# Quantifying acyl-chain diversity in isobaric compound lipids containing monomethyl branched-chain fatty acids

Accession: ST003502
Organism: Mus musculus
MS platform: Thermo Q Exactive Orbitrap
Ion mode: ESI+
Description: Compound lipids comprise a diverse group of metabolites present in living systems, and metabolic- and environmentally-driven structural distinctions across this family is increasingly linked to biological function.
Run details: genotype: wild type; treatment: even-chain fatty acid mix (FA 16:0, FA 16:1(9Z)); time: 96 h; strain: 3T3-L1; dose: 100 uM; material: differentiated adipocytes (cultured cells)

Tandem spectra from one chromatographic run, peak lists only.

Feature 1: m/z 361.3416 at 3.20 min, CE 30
92.0082 999
298.2755 747
245.2254 724
291.7829 639
174.0563 600
71.0855 568
67.9647 564
246.7494 555
109.0302 537
83.0854 491

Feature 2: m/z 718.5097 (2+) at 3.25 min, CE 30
159.1379 999
133.0852 789
103.0752 736
191.1274 583
138.0589 573
263.4889 519
147.1008 514
177.1133 513
1076.4871 506
926.2744 453
120.8970 451
194.8523 433
101.0963 429
145.7347 429
173.8404 420
202.7529 416
473.1569 407
212.6906 403
239.6042 389

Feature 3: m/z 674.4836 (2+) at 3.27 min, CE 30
103.0749 999
159.1378 832
133.0858 830
698.0932 727
147.1017 643
630.8292 633
203.1625 611
145.1220 595
101.0593 545
224.9737 541
239.5445 468
174.1728 424

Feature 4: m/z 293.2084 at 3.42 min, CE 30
293.2078 999
168.8010 56
272.0371 55
61.0429 46

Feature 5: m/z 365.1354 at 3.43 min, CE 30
365.1365 999
356.1432 159
112.1108 124
131.0549 123
120.8828 119

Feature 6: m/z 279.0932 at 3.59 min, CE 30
149.0229 999
279.0929 488
219.0556 102
223.0757 48
71.0854 47
57.0699 44
80.9477 39
251.0696 37
195.0808 27
92.0082 21

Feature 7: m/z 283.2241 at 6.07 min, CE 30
283.2239 999
113.7454 100
146.1053 93
220.6626 87
169.5219 87
68.1044 83
88.7562 82
76.0972 80
59.5682 80
94.5584 78
52.4799 75
51.5620 75
57.1671 72
53.2947 68
54.3382 66

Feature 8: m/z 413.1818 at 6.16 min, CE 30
367.1762 999
301.1419 105
283.2243 65
189.0163 64
124.9524 57
92.0094 34
103.0221 30

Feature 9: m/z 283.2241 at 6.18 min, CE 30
283.2241 999
89.0597 48
214.8098 33
81.3858 31
226.6928 30
205.4974 29
141.5921 28
91.7252 27
83.4537 27
63.3756 25
66.3030 23
50.4360 23
50.2320 22

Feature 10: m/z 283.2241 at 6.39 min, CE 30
283.2238 999
89.0595 49
174.0668 38
235.0816 35
71.0869 31

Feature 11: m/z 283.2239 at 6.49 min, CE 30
283.2240 999
215.0299 34
141.0665 32
67.0831 27

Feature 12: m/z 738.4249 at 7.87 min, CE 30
102.1276 999
707.7579 51
383.4974 47
391.7512 46
236.3590 42
55.8031 42
51.5411 30

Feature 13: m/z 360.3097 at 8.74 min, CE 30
92.0107 999
203.1266 512
131.8425 340
68.0107 300

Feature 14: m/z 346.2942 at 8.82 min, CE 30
88.8275 999
81.5475 894
86.4218 826
70.1837 793
75.7815 763
102.8923 759
51.5689 643

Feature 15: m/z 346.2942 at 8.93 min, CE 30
198.9741 999
182.7884 965
127.0864 958
84.0708 917

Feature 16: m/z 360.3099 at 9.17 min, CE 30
356.2019 999
145.7249 872
67.4109 748
60.2534 734
53.7189 723
51.1122 611

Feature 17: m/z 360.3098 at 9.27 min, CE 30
203.1274 999
346.6267 966
107.3245 959
95.2124 957
62.6351 949
181.3643 919
90.1386 899
61.4758 836
60.2612 783
50.1149 766

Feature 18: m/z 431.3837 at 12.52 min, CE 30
95.0856 999
92.0098 841
272.2055 757
384.0386 629
215.0517 624
267.7321 583
294.7553 577
81.0697 573
215.1436 552
259.7712 552
243.7232 526
272.2389 486
57.0156 451

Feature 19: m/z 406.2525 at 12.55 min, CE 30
406.2523 999
391.2247 71
375.6942 25
143.9885 25

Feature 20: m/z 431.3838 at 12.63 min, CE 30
95.0852 999
92.0088 711
420.1499 635
123.0738 617
127.0414 611
107.0856 605
77.0267 560

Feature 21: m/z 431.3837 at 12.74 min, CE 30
81.0695 999
95.0855 843
109.1010 642
92.0077 584
174.1738 581
131.0852 534
184.1123 529
85.9142 465

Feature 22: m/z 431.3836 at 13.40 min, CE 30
95.0855 999
81.0697 838
174.2229 704
83.0851 679
291.3658 654
172.0601 651
114.0914 613
236.1874 589
202.0746 568
90.9761 567
85.0514 550
152.1048 544
81.0740 531
82.0425 463

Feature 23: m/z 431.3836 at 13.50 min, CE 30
95.0855 999
92.0099 669
175.1478 595
185.0384 498
149.1559 444
109.1010 432
270.2759 422
81.0702 419
67.0799 327

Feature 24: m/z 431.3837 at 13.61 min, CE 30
81.0699 999
92.0073 957
92.0117 843
419.3574 791
213.0350 767
330.7061 743
241.7749 698
270.7571 666
69.0696 614

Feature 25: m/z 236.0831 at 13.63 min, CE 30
236.0822 999
92.0115 61
162.0469 43
80.8946 41
113.1195 40

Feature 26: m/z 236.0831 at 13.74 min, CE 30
236.0823 999
92.0095 51
129.5291 33
208.5311 33
111.4421 33
50.0569 23

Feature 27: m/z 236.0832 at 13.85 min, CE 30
236.0821 999
92.0110 46
74.0981 35
233.2849 34

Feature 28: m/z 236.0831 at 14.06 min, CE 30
236.0823 999
117.0197 68
64.9834 65
120.9483 64
50.0428 61

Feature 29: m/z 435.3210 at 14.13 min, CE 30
131.4236 999
111.7894 929
63.2786 919
202.8441 886
118.6666 813
73.2985 808
50.1838 725
66.2759 714
62.4949 681
57.0704 662

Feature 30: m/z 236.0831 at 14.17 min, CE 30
236.0823 999
150.8191 67
92.0077 65
124.1603 63
